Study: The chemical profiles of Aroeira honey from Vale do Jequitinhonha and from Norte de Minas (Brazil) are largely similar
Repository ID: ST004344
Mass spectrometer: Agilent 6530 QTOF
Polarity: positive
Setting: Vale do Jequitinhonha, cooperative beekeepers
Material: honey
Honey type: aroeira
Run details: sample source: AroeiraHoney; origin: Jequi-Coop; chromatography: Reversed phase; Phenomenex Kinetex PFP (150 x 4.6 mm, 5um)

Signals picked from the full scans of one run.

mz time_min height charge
429.135 7.97 1.5e3 -
116.931 7.97 1.3e3 -
332.020 7.97 1.1e3 -
194.117 7.97 9.3e2 -
218.080 7.98 2.8e3 -
367.150 7.98 2.0e3 -
180.113 7.98 1.4e3 -
285.993 7.98 1.4e3 -
485.130 7.98 9.8e2 -
234.044 7.98 3.3e3 -
117.058 7.98 2.2e3 -
152.079 7.98 1.4e3 -
149.081 7.98 1.3e3 -
216.982 7.98 1.2e3 -
323.160 7.99 3.3e3 -
315.160 7.99 1.2e3 -
207.032 7.99 9.5e2 -
323.164 8.00 2.4e3 -
310.130 8.00 1.8e3 -
391.206 8.00 1.1e3 -
305.152 8.01 1.6e3 -
289.089 8.01 1.5e3 -
363.115 8.01 1.0e3 -
140.957 8.01 1.0e3 -
314.158 8.01 9.5e2 -
254.093 8.02 3.5e3 1
273.095 8.03 1.4e3 -
351.081 8.04 1.6e3 -
228.103 8.04 1.0e3 -
149.057 8.04 2.0e3 -
334.109 8.04 1.1e3 -
144.102 8.04 9.5e2 -
309.098 8.05 2.6e3 -
529.203 8.05 2.5e3 -
126.949 8.05 1.1e3 -
114.092 8.06 3.0e3 -
314.161 8.06 9.9e2 -
258.076 8.07 2.2e3 -
315.157 8.07 1.7e3 -
109.102 8.07 1.2e3 -
